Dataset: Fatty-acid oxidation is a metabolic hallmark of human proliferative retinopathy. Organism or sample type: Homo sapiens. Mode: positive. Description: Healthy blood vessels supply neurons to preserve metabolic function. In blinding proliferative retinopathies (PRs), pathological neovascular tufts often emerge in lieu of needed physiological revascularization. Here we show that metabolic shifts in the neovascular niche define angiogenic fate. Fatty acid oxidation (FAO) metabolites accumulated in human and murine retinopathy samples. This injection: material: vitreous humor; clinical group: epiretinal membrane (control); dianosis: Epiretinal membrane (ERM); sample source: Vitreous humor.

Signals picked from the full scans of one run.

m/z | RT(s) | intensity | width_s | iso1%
73.065 | 785 | 1.9e6 | 3 | -
84.960 | 786 | 3.5e5 | 4 | -
144.982 | 787 | 7.2e5 | 25 | -
89.060 | 788 | 1.5e6 | 13 | -
141.959 | 789 | 1.7e6 | 5 | -
73.065 | 790 | 1.6e6 | 4 | -
141.000 | 790 | 1.1e6 | 7 | -
73.065 | 791 | 1.9e6 | 4 | -
125.986 | 791 | 1.2e6 | 3 | -
149.023 | 791 | 7.4e5 | 66 | -
217.107 | 791 | 6.9e5 | 4 | -
118.065 | 791 | 6.7e5 | 17 | -
114.091 | 793 | 1.1e6 | 2 | -
125.986 | 794 | 1.3e6 | 9 | -
114.091 | 794 | 1.1e6 | 4 | -
217.107 | 794 | 7.1e5 | 3 | -
141.959 | 795 | 1.7e6 | 4 | -
141.000 | 795 | 1.1e6 | 9 | -
214.085 | 795 | 1.3e5 | 4 | -
182.985 | 796 | 1.7e6 | 25 | -
73.065 | 800 | 1.8e6 | 5 | -
217.107 | 800 | 6.8e5 | 8 | -
214.084 | 800 | 1.2e5 | 17 | -
73.065 | 801 | 1.6e6 | 3 | -
125.986 | 803 | 1.2e6 | 8 | -
141.959 | 804 | 1.7e6 | 9 | -
73.065 | 805 | 1.9e6 | 5 | -
217.107 | 805 | 6.9e5 | 5 | -
214.084 | 805 | 1.1e5 | 20 | -
73.065 | 807 | 1.8e6 | 3 | -
89.060 | 807 | 1.4e6 | 3 | -
182.985 | 809 | 1.7e6 | 13 | -
141.959 | 810 | 1.8e6 | 7 | -
125.986 | 810 | 1.3e6 | 5 | -
117.091 | 810 | 8.3e5 | 24 | -
100.076 | 811 | 4.2e5 | 58 | -
114.091 | 812 | 1.2e6 | 12 | -
217.107 | 812 | 7.5e5 | 12 | -
149.023 | 812 | 7.0e5 | 7 | -
125.986 | 815 | 1.2e6 | 7 | -
118.065 | 815 | 6.4e5 | 13 | -
73.065 | 818 | 1.7e6 | 4 | -
117.091 | 820 | 8.4e5 | 21 | -
114.091 | 822 | 1.1e6 | 2 | -
217.107 | 822 | 6.8e5 | 3 | -
118.065 | 822 | 6.3e5 | 6 | -
125.986 | 823 | 1.2e6 | 9 | -
89.060 | 823 | 1.4e6 | 4 | -
141.959 | 824 | 1.9e6 | 3 | -
114.091 | 824 | 1.1e6 | 5 | -
141.000 | 824 | 1.1e6 | 34 | -
195.102 | 824 | 1.9e5 | 71 | -
149.023 | 825 | 6.9e5 | 21 | -
118.065 | 825 | 6.2e5 | 22 | -
84.960 | 826 | 3.6e5 | 9 | -
113.964 | 826 | 3.5e5 | 68 | -
141.959 | 828 | 1.8e6 | 6 | -
214.084 | 829 | 1.2e5 | 14 | -
89.060 | 830 | 1.4e6 | 5 | -
217.107 | 831 | 7.2e5 | 21 | -
141.959 | 831 | 1.8e6 | 2 | -
73.065 | 832 | 1.8e6 | 9 | -
100.076 | 833 | 4.1e5 | 24 | -
141.959 | 833 | 1.9e6 | 2 | -
84.960 | 833 | 3.5e5 | 8 | -
125.986 | 834 | 1.2e6 | 5 | -
114.091 | 835 | 1.1e6 | 13 | -
214.094 | 835 | 1.3e5 | 15 | -
125.986 | 836 | 1.2e6 | 3 | -
73.065 | 837 | 1.8e6 | 4 | -
144.982 | 837 | 7.6e5 | 46 | -
141.959 | 839 | 2.0e6 | 8 | -
73.065 | 840 | 2.0e6 | 4 | -
89.060 | 840 | 1.5e6 | 10 | -
125.986 | 840 | 1.2e6 | 5 | -
144.982 | 843 | 7.6e5 | 6 | -
141.000 | 844 | 1.0e6 | 7 | -
149.023 | 844 | 6.4e5 | 3 | -
84.960 | 844 | 3.5e5 | 5 | -
73.065 | 844 | 1.7e6 | 4 | -
118.065 | 846 | 5.8e5 | 2 | -
214.084 | 847 | 1.2e5 | 19 | -
141.959 | 847 | 1.8e6 | 5 | -
114.091 | 848 | 1.1e6 | 13 | -
217.107 | 850 | 7.0e5 | 7 | -
149.023 | 850 | 6.9e5 | 16 | -
117.091 | 850 | 7.2e5 | 29 | -
73.065 | 851 | 1.7e6 | 8 | -
216.085 | 851 | 8.0e5 | 11 | -
214.094 | 851 | 1.4e5 | 6 | -
141.959 | 853 | 1.9e6 | 9 | -
73.065 | 854 | 1.9e6 | 3 | -
89.060 | 854 | 1.5e6 | 8 | -
118.065 | 854 | 6.7e5 | 15 | -
84.960 | 854 | 3.8e5 | 10 | -
73.065 | 855 | 1.8e6 | 5 | -
141.000 | 855 | 1.0e6 | 10 | -
144.982 | 856 | 7.9e5 | 17 | -
74.096 | 857 | 2.2e6 | 2 | -
125.986 | 857 | 1.2e6 | 4 | -
